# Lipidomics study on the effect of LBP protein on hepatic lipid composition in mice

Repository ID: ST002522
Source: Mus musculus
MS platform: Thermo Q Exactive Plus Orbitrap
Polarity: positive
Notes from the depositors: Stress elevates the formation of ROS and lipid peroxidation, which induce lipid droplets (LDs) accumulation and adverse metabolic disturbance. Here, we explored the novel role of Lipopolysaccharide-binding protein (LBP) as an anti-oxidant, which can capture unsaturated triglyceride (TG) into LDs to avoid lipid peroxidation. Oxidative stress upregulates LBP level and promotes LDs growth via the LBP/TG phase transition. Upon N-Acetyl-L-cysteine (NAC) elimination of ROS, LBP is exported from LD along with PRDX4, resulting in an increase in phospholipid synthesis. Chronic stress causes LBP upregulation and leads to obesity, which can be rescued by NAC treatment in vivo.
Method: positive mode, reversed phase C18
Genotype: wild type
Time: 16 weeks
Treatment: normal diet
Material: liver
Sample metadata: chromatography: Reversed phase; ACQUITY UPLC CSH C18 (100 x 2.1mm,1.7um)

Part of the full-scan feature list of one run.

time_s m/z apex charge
276 659.4858 1.8e5 2
276 282.9062 9.7e4 -
278 637.4722 1.6e5 1
278 418.8818 1.5e5 -
278 323.9331 1.5e5 -
282 637.9741 1.2e5 -
286 615.4588 1.4e5 2
288 593.4453 1.4e5 2
291 558.4396 1.2e5 1
294 336.3275 1.4e5 1
294 571.4319 1.2e5 2
295 413.2682 5.5e5 1
295 436.3441 1.7e5 1
295 429.2422 9.7e4 -
297 391.2860 5.7e5 1
297 478.3914 8.3e4 -
298 549.4190 9.8e4 2
301 533.3854 6.3e4 -
305 326.3432 2.8e5 1
305 527.4055 7.3e4 2
306 379.0154 8.5e5 -
306 513.8452 3.2e5 -
306 573.9030 3.2e5 -
306 554.8728 2.9e5 -
306 393.0675 2.2e5 -
306 256.0881 1.6e5 -
306 494.8137 1.5e5 -
306 242.0360 1.3e5 -
306 261.0671 1.2e5 -
306 295.9578 1.1e5 -
306 330.9677 1.1e5 -
306 275.1191 9.7e4 -
306 530.8720 9.5e4 -
306 521.7754 8.8e4 -
306 535.8268 8.2e4 -
306 360.9920 7.1e4 -
308 758.5736 1.6e5 -
308 373.2970 1.3e5 -
308 760.5890 1.3e5 -
309 372.2949 2.9e5 -
310 407.3876 2.5e5 1
310 505.3938 9.5e4 2
316 947.5069 5.7e4 1
317 925.5249 9.7e4 1
317 904.6974 9.0e4 -
323 860.6719 1.2e5 1
327 883.7714 6.1e4 -
328 473.3203 8.9e4 -
328 574.4391 7.3e4 -
328 560.4211 6.6e4 -
329 326.3431 7.1e5 1
329 816.6450 1.4e5 1
332 531.4524 5.8e5 1
332 568.5189 1.0e5 -
332 547.4261 8.9e4 -
334 491.4596 6.3e5 1
334 772.6186 1.5e5 -
334 554.5292 1.3e5 -
334 610.5915 6.6e4 -
334 538.1469 6.1e4 -
336 345.8990 7.4e4 -
338 340.3590 6.1e4 -
340 728.5923 1.3e5 1
345 684.5661 1.1e5 1
346 326.3432 4.0e5 1
346 895.7191 7.3e4 -
347 220.9357 3.2e5 -
349 495.4909 3.2e5 1
349 517.4731 1.1e5 -
351 640.5392 1.1e5 -
351 380.2157 6.8e4 -
354 702.2177 6.6e5 1
354 729.2288 8.7e4 -
355 580.4367 1.3e5 -
355 294.8797 7.5e4 -
357 884.5481 5.5e5 1
357 385.2753 2.9e5 1
357 889.5034 2.4e5 1
357 911.4856 1.2e5 1
357 867.5217 9.3e4 1
357 647.4529 6.6e4 -
357 872.7737 5.7e4 -
358 774.5681 1.2e5 1
358 352.3588 1.2e5 -
358 596.5125 8.2e4 -
358 642.4978 8.0e4 -
358 857.7598 5.8e4 -
361 772.5526 6.3e4 -
364 790.5628 1.6e5 1
365 552.4857 6.1e4 -
366 312.3272 1.2e5 -
368 422.2958 3.8e5 1
368 624.4502 1.9e5 1
368 438.2685 1.2e5 -
368 497.3186 1.2e5 -
368 463.3227 1.1e5 -
368 490.2841 1.1e5 -
368 651.3878 1.1e5 -
368 340.3223 8.2e4 -
368 558.2718 8.1e4 -
368 511.3704 7.2e4 -
368 798.5671 6.6e4 -
369 360.3250 4.5e5 1
369 321.3165 2.4e5 -
369 482.4075 1.3e5 1
369 419.3174 1.2e5 1
369 814.5628 9.6e4 -
369 452.3968 7.8e4 -
369 394.3546 6.7e4 -
369 482.3536 6.2e4 -
370 774.5678 1.3e5 1
372 366.3243 6.0e4 -
375 393.2999 7.5e4 -
376 441.2997 1.1e5 -
376 854.5426 6.1e4 -
376 236.1684 5.6e4 -
376 464.3758 5.6e4 -
377 436.3442 7.6e4 -
377 684.5447 7.4e4 -
377 855.7441 5.8e4 -
379 661.4689 2.9e5 1
379 955.5744 2.2e5 1
379 939.6002 1.6e5 -
379 656.5132 1.5e5 1
379 934.6449 1.3e5 1
379 232.1168 1.1e5 -
379 677.4426 7.3e4 -
379 683.5250 6.9e4 -
380 772.5527 5.9e4 -
381 278.8944 1.3e5 -
383 337.2752 1.5e5 -
383 841.5039 1.3e5 1
383 863.4851 8.7e4 -
383 596.2262 8.2e4 -
384 836.5481 3.2e5 1
384 385.2754 9.1e4 -
384 819.5217 6.8e4 -
385 306.8958 6.4e4 -
387 354.3745 9.7e4 -
387 687.4843 6.7e4 -
392 606.4798 1.3e5 -
395 288.9232 8.1e5 -
395 340.3589 3.4e5 1
399 410.4739 8.6e4 -
401 362.8670 7.2e4 -
402 356.9109 2.0e5 -
402 328.3050 1.3e5 -
403 547.5226 2.9e5 1
403 587.5155 2.0e5 1
403 822.5683 7.4e4 -
403 856.5165 5.6e4 -
407 798.5689 6.3e4 -
409 576.4689 7.0e4 -
410 434.8544 8.6e4 -
410 776.5829 8.3e4 -
411 792.5793 8.3e4 -
411 874.5481 6.9e4 -
415 226.9526 4.6e5 -
415 774.5680 8.7e4 -
415 778.5419 7.9e4 1
418 902.8205 2.2e5 -
418 880.7495 1.3e5 -
418 895.7182 1.3e5 1
418 900.8042 9.9e4 -
418 907.7756 9.8e4 -
418 883.7710 8.5e4 -
418 760.5874 8.5e4 -
418 380.2157 8.3e4 -
418 855.7440 7.4e4 -
418 853.7300 7.3e4 -
418 881.8392 6.9e4 -
418 879.8218 6.5e4 -
418 885.7921 5.8e4 -
420 576.4683 6.6e4 -
421 832.5162 6.3e4 -
422 850.5463 8.4e4 -
422 261.1326 6.8e4 -
425 776.2364 8.7e5 1
425 414.8699 5.9e4 -
425 242.9266 5.9e4 -
426 900.5638 1.6e5 1
426 905.5199 1.0e5 -
426 623.5073 7.9e4 -
428 368.3901 1.1e5 -
428 814.5634 6.1e4 -
429 818.5952 1.2e5 -
431 778.5420 2.7e5 1
431 802.5423 7.2e4 -
432 806.5583 3.6e5 -
433 828.5584 2.6e5 1
435 838.5635 3.1e5 1
435 339.2907 2.4e5 1
435 304.8960 2.4e5 -
435 798.5683 1.0e5 1
435 865.5004 8.4e4 -
436 876.5642 1.5e5 1
436 843.5188 1.3e5 1
436 907.7752 6.7e4 -
437 599.5069 1.0e5 -
437 881.5187 8.2e4 -
